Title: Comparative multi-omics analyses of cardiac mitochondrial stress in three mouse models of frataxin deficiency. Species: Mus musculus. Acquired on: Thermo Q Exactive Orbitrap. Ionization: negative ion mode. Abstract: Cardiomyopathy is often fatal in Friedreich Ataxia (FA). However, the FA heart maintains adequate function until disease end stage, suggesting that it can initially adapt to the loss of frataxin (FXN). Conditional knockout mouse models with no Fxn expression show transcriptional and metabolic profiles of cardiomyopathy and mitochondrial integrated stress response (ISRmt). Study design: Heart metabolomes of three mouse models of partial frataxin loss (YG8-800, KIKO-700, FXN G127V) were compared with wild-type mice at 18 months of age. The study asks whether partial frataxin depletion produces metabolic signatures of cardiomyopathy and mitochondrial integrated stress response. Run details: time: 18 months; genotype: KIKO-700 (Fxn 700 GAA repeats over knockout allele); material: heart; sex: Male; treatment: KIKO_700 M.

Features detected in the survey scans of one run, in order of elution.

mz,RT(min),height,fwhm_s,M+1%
143.054,4.82,1.6e4,93,-
112.048,4.82,1.6e4,38,-
222.098,4.84,3.7e4,17,-
144.981,4.84,1.5e4,161,-
112.012,4.84,1.3e4,16,-
192.067,4.88,9.6e4,23,10
168.836,4.88,4.1e4,57,-
154.993,4.88,1.3e4,25,-
205.072,4.93,1.3e4,21,-
191.010,4.93,1.2e4,43,-
233.103,4.95,1.3e5,17,11
266.041,4.95,2.2e4,21,-
174.829,4.95,1.5e4,24,-
154.037,4.95,1.2e4,30,-
264.044,4.97,5.4e4,21,-
220.065,4.97,2.0e4,18,-
246.078,4.97,1.9e4,16,-
119.025,4.97,1.3e4,23,-
100.012,4.97,1.2e4,13,-
290.068,4.99,1.9e4,12,-
149.947,4.99,1.9e4,14,-
435.160,4.99,1.2e4,8,-
291.063,5.04,5.4e4,21,-
238.087,5.04,4.5e4,20,-
125.900,5.04,2.2e4,8,-
177.048,5.04,1.6e4,9,-
269.081,5.04,1.2e4,10,-
132.057,5.04,1.2e4,28,-
119.039,5.06,1.6e4,21,-
194.988,5.08,1.6e4,20,-
186.041,5.08,1.5e4,17,-
128.018,5.08,1.4e4,73,-
288.089,5.10,4.5e4,19,-
128.030,5.10,2.1e4,8,-
119.030,5.10,1.6e4,188,-
183.041,5.10,1.6e4,111,-
151.008,5.10,1.3e4,8,-
171.077,5.10,1.2e4,11,-
149.989,5.12,6.2e4,17,-
301.981,5.12,2.3e4,10,-
137.010,5.12,1.8e4,73,-
149.977,5.12,1.6e4,8,-
183.077,5.12,1.2e4,19,-
427.053,5.12,1.2e4,25,-
473.182,5.14,4.2e4,12,-
274.962,5.16,2.2e4,20,-
178.978,5.16,1.5e4,80,-
291.027,5.16,1.4e4,59,-
195.933,5.16,1.3e4,74,-
167.021,5.16,1.2e4,22,-
87.045,5.19,1.2e5,20,-
127.001,5.19,5.4e4,252,-
138.031,5.19,3.6e4,7,-
188.002,5.19,3.1e4,15,-
209.045,5.19,2.9e4,22,-
406.051,5.19,2.3e4,10,-
234.033,5.19,1.9e4,46,-
202.108,5.19,1.8e4,14,-
204.000,5.19,1.7e4,56,-
365.031,5.19,1.7e4,28,-
145.014,5.19,1.6e4,59,-
250.093,5.19,1.5e4,12,-
217.035,5.19,1.3e4,9,-
158.118,5.21,5.8e4,16,-
219.977,5.21,3.9e4,16,-
143.021,5.21,3.4e4,82,-
186.150,5.21,3.2e4,11,-
290.161,5.21,2.8e4,15,-
230.140,5.21,2.1e4,12,-
199.097,5.21,1.4e4,38,-
117.929,5.21,1.4e4,31,-
533.210,5.21,1.3e4,12,-
134.040,5.23,7.1e4,17,-
402.109,5.23,4.7e4,12,-
134.038,5.23,4.3e4,17,-
154.025,5.23,3.9e4,6,-
149.945,5.23,2.5e4,35,-
125.900,5.23,2.2e4,9,-
431.048,5.23,1.8e4,12,-
198.975,5.23,1.8e4,14,-
191.010,5.23,1.7e4,15,-
557.257,5.25,6.3e4,10,-
100.961,5.25,5.2e4,139,-
188.093,5.25,4.7e4,17,-
85.004,5.25,3.1e4,130,-
310.099,5.25,2.0e4,12,-
246.057,5.25,1.9e4,16,-
133.040,5.25,1.9e4,10,-
146.013,5.27,2.3e4,18,-
119.025,5.27,2.1e4,18,-
102.028,5.27,2.1e4,74,-
136.053,5.27,2.0e4,6,-
184.938,5.27,1.9e4,12,-
155.010,5.27,1.8e4,20,-
408.114,5.29,1.3e5,22,-
577.150,5.29,2.1e4,11,-
81.529,5.31,1.3e5,8,-
190.054,5.31,1.2e5,12,-
302.084,5.31,1.0e5,19,-
329.118,5.31,8.6e4,18,-
